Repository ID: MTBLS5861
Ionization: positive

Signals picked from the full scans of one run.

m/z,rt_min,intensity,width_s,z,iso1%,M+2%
365.318,4.65,5.4e4,7,1,28,-
321.245,4.65,3.6e4,15,1,26,-
466.304,4.67,1.4e5,9,1,29,-
179.144,4.67,1.0e5,7,-,-,-
354.287,4.70,1.7e5,12,1,21,-
540.385,4.70,4.3e4,7,-,-,-
605.493,4.70,3.0e4,7,-,-,-
482.332,4.70,2.7e4,10,-,-,-
446.313,4.70,2.3e4,9,-,-,-
219.175,4.70,2.3e4,24,-,-,-
233.112,4.73,4.0e4,7,-,-,-
340.266,4.73,3.2e4,10,1,30,-
534.324,4.73,2.3e4,19,-,-,-
351.241,4.76,1.5e5,5,-,-,-
409.294,4.76,8.9e4,7,1,28,11
145.123,4.76,4.4e4,7,-,-,-
295.177,4.76,3.1e4,5,-,-,-
396.324,4.76,2.5e4,28,-,-,-
425.343,4.79,1.1e5,10,1,31,-
295.228,4.79,9.9e4,16,1,21,-
633.361,4.79,8.6e4,14,1,42,22
222.150,4.79,5.0e4,7,-,-,-
378.304,4.79,2.5e4,14,-,-,-
359.329,4.82,4.0e4,7,-,-,-
491.328,4.82,4.0e4,14,1,41,-
648.372,4.82,3.5e4,9,1,54,-
407.333,4.85,3.8e4,14,1,39,-
344.281,4.85,2.6e4,7,-,-,-
483.347,4.85,2.4e4,9,1,49,-
349.276,4.88,6.5e4,14,1,27,-
354.985,4.88,4.7e4,7,-,-,-
349.239,4.88,3.2e4,15,1,31,-
226.218,4.91,1.7e5,7,1,17,-
443.315,4.91,4.2e4,21,1,38,-
244.228,4.91,2.5e4,7,-,-,-
381.314,4.93,1.5e5,10,1,28,-
281.249,4.93,1.4e5,7,1,20,-
635.460,4.93,1.0e5,7,1,40,-
263.238,4.93,6.8e4,9,1,21,-
423.328,4.93,6.1e4,12,1,35,-
321.231,4.93,5.6e4,7,1,31,24
441.339,4.93,4.3e4,14,-,-,-
299.259,4.93,4.2e4,9,-,-,-
363.303,4.93,3.7e4,12,1,33,-
245.228,4.93,3.0e4,9,-,-,-
368.302,4.93,2.4e4,7,-,-,-
493.284,4.93,2.4e4,7,-,-,-
328.192,4.96,1.0e5,5,-,-,-
466.304,4.96,7.5e4,7,-,-,-
355.266,4.96,3.4e4,10,-,-,-
351.255,4.96,2.8e4,10,1,30,-
353.270,4.96,2.4e4,9,-,-,-
437.343,4.99,2.8e4,10,1,38,-
421.349,5.02,1.7e5,7,1,34,-
279.233,5.02,1.5e5,22,1,20,-
423.363,5.02,3.5e4,9,-,-,-
510.330,5.02,3.4e4,5,-,-,-
409.348,5.02,2.9e4,10,1,40,-
327.234,5.02,2.8e4,24,-,-,-
394.345,5.05,9.2e4,7,-,-,-
452.926,5.10,1.9e5,8,1,32,9
173.081,5.10,1.8e5,7,-,-,-
435.355,5.10,1.7e5,8,1,21,-
452.876,5.10,1.6e5,8,1,45,16
452.948,5.10,1.6e5,8,1,38,-
273.171,5.10,1.6e5,8,1,16,-
163.133,5.10,1.6e5,8,-,-,-
452.850,5.10,1.6e5,8,-,-,-
453.023,5.10,1.6e5,8,1,26,-
452.826,5.10,1.4e5,10,-,-,-
452.801,5.10,1.3e5,8,2,66,-
452.750,5.10,1.2e5,10,2,73,-
155.122,5.10,1.2e5,5,-,-,-
453.070,5.10,1.1e5,8,2,36,-
453.272,5.10,1.1e5,8,2,58,-
452.776,5.10,1.0e5,10,-,-,-
452.700,5.10,1.0e5,8,2,90,-
435.383,5.10,9.5e4,8,-,-,-
453.854,5.10,9.5e4,8,1,33,-
453.513,5.10,9.1e4,8,-,-,-
453.046,5.10,8.6e4,8,1,33,-
453.096,5.10,8.3e4,8,1,24,-
453.147,5.10,8.1e4,10,2,29,-
454.423,5.10,8.0e4,8,-,-,-
473.253,5.10,8.0e4,10,1,25,13
453.121,5.10,7.9e4,10,1,40,-
453.222,5.10,7.6e4,7,2,59,-
453.170,5.10,6.9e4,7,1,32,-
255.160,5.10,6.8e4,8,-,-,-
229.145,5.10,5.6e4,7,-,-,-
317.680,5.10,4.9e4,7,3,51,-
379.235,5.10,4.7e4,8,1,20,-
317.743,5.10,4.6e4,7,3,54,-
454.226,5.10,4.3e4,10,2,72,-
317.702,5.10,4.1e4,7,-,-,-
317.721,5.10,4.1e4,7,3,35,-
157.084,5.10,4.1e4,8,-,-,-
317.659,5.10,4.0e4,7,3,62,-
317.783,5.10,3.9e4,7,-,-,-
454.807,5.10,3.7e4,10,2,31,-
317.639,5.10,3.6e4,7,3,65,-
453.704,5.10,3.5e4,10,2,92,-
317.576,5.10,3.3e4,8,-,-,-
317.597,5.10,3.3e4,7,-,-,-
317.555,5.10,3.2e4,7,3,78,-
454.153,5.10,3.1e4,10,2,62,-
454.706,5.10,3.0e4,10,2,60,-
317.618,5.10,3.0e4,7,3,71,-
111.044,5.10,3.0e4,7,-,-,-
317.823,5.10,2.9e4,7,-,-,-
317.761,5.10,2.8e4,7,3,83,-
107.071,5.10,2.5e4,5,-,-,-
317.803,5.10,2.4e4,7,3,65,-
456.343,5.10,2.4e4,12,-,-,-
452.974,5.13,1.8e5,10,1,29,7
452.995,5.13,9.9e4,10,1,36,-
453.828,5.13,7.1e4,10,1,46,19
452.725,5.13,4.9e4,10,-,-,-
480.355,5.16,6.6e4,13,1,32,-
493.388,5.16,5.9e4,10,-,-,-
466.340,5.16,4.1e4,12,1,40,-
297.244,5.18,9.1e4,10,1,20,-
329.270,5.18,9.0e4,10,1,21,-
313.275,5.18,6.0e4,8,1,25,-
385.345,5.18,4.0e4,10,1,26,-
493.441,5.18,3.4e4,10,-,-,-
263.238,5.18,2.6e4,8,-,-,-
381.313,5.21,1.1e5,8,1,26,-
709.452,5.21,8.7e4,7,1,39,15
408.299,5.21,3.1e4,7,1,45,-
327.234,5.21,2.6e4,14,1,34,-
533.299,5.21,2.5e4,7,-,-,-
311.260,5.21,2.5e4,10,-,-,-
522.382,5.24,4.1e4,8,-,-,-
394.297,5.24,3.2e4,8,-,-,-
439.323,5.24,2.9e4,10,1,43,-
434.256,5.27,1.1e5,7,1,30,-
665.426,5.27,9.9e4,7,1,36,15
443.354,5.27,6.3e4,12,1,37,11
370.297,5.27,5.9e4,10,1,29,-
475.283,5.27,4.9e4,7,1,33,-
299.129,5.27,4.2e4,7,-,-,-
489.273,5.27,2.8e4,9,-,-,-
135.081,5.27,2.6e4,7,-,-,-
349.276,5.30,9.3e4,10,1,27,-
383.282,5.30,7.4e4,9,1,31,-
347.247,5.30,3.6e4,12,-,-,-
364.272,5.30,2.7e4,7,-,-,-
551.268,5.30,2.6e4,9,-,-,-
335.260,5.33,4.1e4,12,1,25,-
261.223,5.33,3.7e4,14,1,19,-
409.349,5.36,8.2e4,7,1,34,-
427.359,5.36,6.3e4,9,1,30,-
393.264,5.36,2.5e4,14,1,28,28
457.290,5.38,2.9e4,10,-,-,-
444.368,5.38,2.5e4,7,1,32,-
277.181,5.41,1.1e5,7,-,-,-
277.218,5.41,8.1e4,10,1,20,-
309.208,5.41,6.5e4,7,-,-,-
427.320,5.41,3.6e4,19,1,35,-
365.318,5.41,2.6e4,12,1,30,-
643.529,5.44,1.1e5,9,1,40,-
309.244,5.44,8.9e4,17,1,21,-
361.284,5.44,3.2e4,10,1,38,-
470.387,5.44,2.5e4,7,-,-,-
337.207,5.47,1.4e5,7,1,22,-
567.465,5.47,5.5e4,7,1,38,-
381.288,5.47,2.9e4,7,-,-,-
245.228,5.50,1.8e5,7,1,21,-
321.243,5.50,1.1e5,12,1,21,-
253.254,5.50,7.2e4,7,-,-,-
396.313,5.50,5.9e4,9,-,-,-
193.160,5.50,3.9e4,7,-,-,-
179.144,5.50,3.3e4,7,-,-,-
207.175,5.50,2.9e4,7,-,-,-
638.415,5.50,2.7e4,9,1,52,-
149.132,5.50,2.6e4,9,-,-,-
175.149,5.50,2.6e4,9,-,-,-
205.087,5.53,1.6e5,12,1,14,-
279.161,5.53,1.3e5,12,1,18,-
637.475,5.53,9.2e4,7,-,-,-
623.512,5.53,6.3e4,7,1,51,36
260.260,5.53,4.3e4,10,-,-,-
383.302,5.53,2.6e4,9,-,-,-
265.254,5.56,9.4e4,7,1,19,-
304.302,5.56,8.0e4,9,-,-,-
283.264,5.56,7.3e4,7,1,19,-
321.212,5.56,5.5e4,7,-,-,-
399.328,5.56,3.3e4,10,1,35,-
247.243,5.56,3.1e4,7,-,-,-
737.460,5.56,2.9e4,7,1,51,32
497.213,5.56,2.7e4,10,1,30,-
355.286,5.56,2.5e4,9,-,-,-
661.472,5.56,2.4e4,10,1,43,-
595.295,5.58,9.2e4,7,1,40,-
291.234,5.58,3.4e4,24,1,19,-
399.288,5.61,1.5e5,7,1,26,-
563.268,5.61,1.1e5,12,1,39,16
546.321,5.61,5.8e4,7,1,38,-
429.293,5.61,3.6e4,14,1,37,-
417.299,5.61,2.9e4,10,1,36,-
505.294,5.64,1.1e5,7,1,32,-
693.457,5.64,1.0e5,9,1,44,14
538.399,5.64,9.8e4,9,1,36,13
372.277,5.64,9.2e4,9,1,24,-
409.348,5.64,7.8e4,14,1,32,-
399.253,5.64,7.1e4,7,1,24,-
543.339,5.64,6.9e4,9,1,37,17
517.304,5.64,4.0e4,10,1,39,-
555.414,5.64,2.6e4,7,-,-,-
401.271,5.64,2.6e4,17,1,42,-
437.343,5.64,2.4e4,15,-,-,-
330.266,5.67,1.4e5,9,1,23,-
250.182,5.67,5.5e4,7,-,-,-
312.255,5.67,5.5e4,10,-,-,-
511.356,5.67,4.1e4,12,1,41,32
393.264,5.67,3.5e4,15,-,-,-
325.239,5.70,1.2e5,9,1,22,-
387.360,5.70,5.2e4,7,-,-,-
609.275,5.70,2.8e4,9,-,-,-
295.229,5.70,2.3e4,19,-,-,-
371.282,5.73,3.0e4,16,-,-,-
405.310,5.73,2.9e4,12,-,-,-
423.329,5.73,2.9e4,33,-,-,-
425.344,5.76,1.2e5,12,1,34,-
372.313,5.76,9.5e4,7,1,26,-
407.333,5.76,7.6e4,12,-,-,-
256.966,5.76,4.4e4,47,-,-,-
306.281,5.76,4.3e4,9,-,-,-
457.370,5.76,3.9e4,9,1,38,-
446.329,5.79,1.1e5,9,1,34,12
396.334,5.79,4.0e4,7,-,-,-
408.335,5.79,3.5e4,9,-,-,-
550.414,5.81,4.7e4,9,-,-,-
258.244,5.81,4.6e4,9,-,-,-
591.264,5.81,3.6e4,7,-,-,-
669.545,5.84,8.6e4,9,1,45,-
484.387,5.84,6.4e4,7,1,36,-
707.473,5.84,5.8e4,7,1,44,-
422.329,5.84,5.2e4,9,-,-,-
700.488,5.84,4.7e4,7,1,45,21
531.322,5.84,2.4e4,7,-,-,-
371.213,5.84,2.3e4,9,-,-,-
369.127,5.87,1.4e5,9,1,23,-
537.289,5.87,1.3e5,9,1,38,-
609.275,5.87,4.2e4,9,1,42,-
441.264,5.87,3.7e4,10,-,-,-
413.304,5.90,1.4e5,10,1,27,-
440.361,5.90,5.0e4,9,-,-,-
254.249,5.90,4.6e4,7,-,-,-
363.303,5.90,3.4e4,12,1,35,-
431.316,5.90,2.9e4,10,-,-,-
561.286,5.90,2.6e4,7,-,-,-
300.256,5.90,2.6e4,9,-,-,-
243.212,5.90,2.4e4,9,-,-,-
579.296,5.90,2.3e4,9,-,-,-
307.228,5.93,1.2e5,9,-,-,-
557.355,5.93,9.7e4,7,1,36,14
195.175,5.93,9.4e4,9,-,-,-
217.196,5.93,8.4e4,9,-,-,-
203.180,5.93,7.5e4,9,-,-,-
365.322,5.93,7.3e4,10,1,32,16
325.239,5.93,5.5e4,9,-,-,-
189.165,5.93,5.1e4,9,-,-,-
177.165,5.93,5.1e4,9,-,-,-
721.489,5.93,4.9e4,7,1,45,-
443.309,5.93,4.1e4,12,1,44,-
541.378,5.93,3.7e4,9,-,-,-
201.165,5.93,3.7e4,9,-,-,-
229.196,5.93,3.6e4,9,-,-,-
247.207,5.93,3.5e4,7,-,-,-
383.332,5.93,3.5e4,12,-,-,-
207.175,5.93,3.2e4,7,-,-,-
219.176,5.93,3.2e4,10,-,-,-
215.181,5.93,3.1e4,9,-,-,-
275.202,5.93,3.1e4,14,-,-,-
191.180,5.93,2.7e4,7,-,-,-
465.395,5.93,2.6e4,7,-,-,-
187.149,5.93,2.5e4,7,-,-,-
245.191,5.93,2.5e4,7,-,-,-
149.133,5.93,2.4e4,9,-,-,-
394.307,5.93,2.3e4,16,-,-,-
344.282,5.96,1.1e5,7,-,-,-
542.328,5.96,7.1e4,9,-,-,-
326.271,5.96,4.3e4,10,-,-,-
478.377,5.96,2.8e4,7,-,-,-
612.436,5.96,2.7e4,12,1,60,-
518.327,5.99,1.3e5,9,1,29,10
221.118,5.99,1.3e5,7,-,-,-
398.329,5.99,1.1e5,10,1,30,-
468.312,5.99,7.6e4,9,-,-,-
145.123,5.99,7.6e4,7,-,-,-
435.253,5.99,6.2e4,9,1,29,-
356.245,5.99,6.2e4,7,-,-,-
349.276,6.02,1.6e5,12,1,27,-
473.269,6.02,5.7e4,9,-,-,-
381.303,6.02,5.0e4,7,-,-,-
390.304,6.02,4.7e4,10,-,-,-
386.329,6.02,3.5e4,16,-,-,-
329.162,6.02,3.1e4,7,-,-,-
367.287,6.02,2.7e4,9,-,-,-
382.309,6.02,2.3e4,16,-,-,-
419.329,6.02,2.3e4,12,-,-,-
408.253,6.05,1.5e5,7,1,23,-
344.293,6.05,1.4e5,7,-,-,-
403.239,6.05,6.8e4,9,1,29,-
487.308,6.05,6.0e4,9,1,39,-
389.309,6.05,5.0e4,9,-,-,-
434.296,6.05,5.0e4,7,1,43,-
291.233,6.05,4.9e4,9,-,-,-
392.320,6.05,4.0e4,12,1,38,-
408.323,6.05,3.5e4,10,-,-,-
388.308,6.05,3.2e4,16,-,-,-
611.491,6.05,2.4e4,9,-,-,-
341.181,6.07,8.3e4,7,1,24,-
352.297,6.07,3.6e4,7,-,-,-
612.310,6.10,1.1e5,7,1,42,-
455.280,6.10,9.8e4,14,1,27,11
571.284,6.10,8.0e4,7,-,-,-
535.274,6.10,7.6e4,9,1,39,-
909.556,6.10,5.6e4,9,1,75,25
274.276,6.10,5.3e4,7,-,-,-
317.181,6.10,4.0e4,7,-,-,-
381.350,6.10,3.1e4,12,-,-,-
554.257,6.10,3.0e4,7,-,-,-
505.320,6.10,2.6e4,10,-,-,-
573.456,6.10,2.3e4,48,1,50,-
911.058,6.10,2.3e4,7,2,61,-
299.260,6.13,8.7e4,24,1,22,-
355.286,6.13,8.0e4,10,1,25,-
427.323,6.13,4.8e4,10,1,36,-
437.348,6.13,2.8e4,14,1,47,-
442.310,6.13,2.6e4,10,-,-,-
460.333,6.13,2.5e4,17,-,-,-
533.258,6.13,2.5e4,7,-,-,-
494.327,6.16,1.3e5,9,1,31,-
407.332,6.16,5.9e4,9,-,-,-
353.318,6.16,5.8e4,7,1,32,-
363.296,6.16,3.5e4,19,-,-,-
558.252,6.16,3.4e4,7,-,-,-
543.337,6.16,3.1e4,14,-,-,-
394.300,6.16,2.6e4,12,-,-,-
421.349,6.19,1.8e5,7,1,33,-
316.286,6.19,1.3e5,10,1,19,-
448.345,6.19,7.6e4,9,1,35,23
432.350,6.19,6.5e4,10,-,-,-
595.286,6.19,4.2e4,9,-,-,-
533.325,6.19,4.2e4,7,-,-,-
684.493,6.19,3.9e4,10,1,52,25
427.357,6.19,3.7e4,12,1,29,-
444.352,6.19,3.6e4,16,-,-,-
480.274,6.19,2.6e4,9,1,41,-
574.353,6.19,2.5e4,9,-,-,-
418.334,6.22,1.4e5,9,1,33,-
611.254,6.22,6.8e4,7,-,-,-
351.255,6.22,3.8e4,10,-,-,-
433.346,6.22,3.7e4,12,1,41,-
446.366,6.22,3.7e4,10,-,-,-
443.356,6.22,3.3e4,26,-,-,-
397.335,6.22,2.7e4,14,-,-,-
459.352,6.22,2.7e4,10,-,-,-
492.372,6.22,2.4e4,14,-,-,-
280.265,6.25,1.2e5,19,1,20,-
298.276,6.25,4.7e4,19,-,-,-
367.334,6.25,4.1e4,9,-,-,-
527.387,6.25,3.8e4,10,-,-,-
184.078,6.25,3.6e4,17,-,-,-
922.673,6.25,3.4e4,17,1,54,-
966.699,6.25,2.7e4,17,1,55,-
404.319,6.25,2.6e4,10,-,-,-
247.059,6.25,2.4e4,7,-,-,-
310.276,6.28,1.8e5,9,1,24,-
292.265,6.28,1.4e5,9,1,23,-
349.276,6.28,9.5e4,10,-,-,-
640.467,6.28,7.8e4,9,1,42,18
559.341,6.28,6.4e4,9,-,-,-
878.646,6.28,4.3e4,19,1,51,-
536.445,6.28,3.7e4,34,-,-,-
460.381,6.28,3.0e4,10,-,-,-
365.271,6.28,2.7e4,7,-,-,-
257.228,6.28,2.6e4,9,-,-,-
177.164,6.28,2.4e4,14,-,-,-
584.374,6.30,1.2e5,7,1,36,11
332.333,6.30,8.7e4,7,1,26,-
405.353,6.30,8.5e4,9,1,37,-
441.375,6.30,8.3e4,10,-,-,-
268.265,6.30,8.0e4,9,-,-,-
834.620,6.30,5.7e4,19,1,47,-
478.228,6.30,4.6e4,19,-,-,-
217.196,6.30,4.0e4,12,-,-,-
523.238,6.30,4.0e4,7,-,-,-
467.280,6.30,3.4e4,9,-,-,-
462.261,6.30,3.3e4,17,-,-,-
507.270,6.30,2.8e4,7,-,-,-
454.331,6.30,2.7e4,10,-,-,-
510.358,6.33,1.6e5,9,1,31,-
622.362,6.33,1.5e5,7,1,38,-
596.440,6.33,1.2e5,9,1,39,-
320.297,6.33,8.6e4,9,1,25,-
790.593,6.33,6.5e4,19,1,49,-
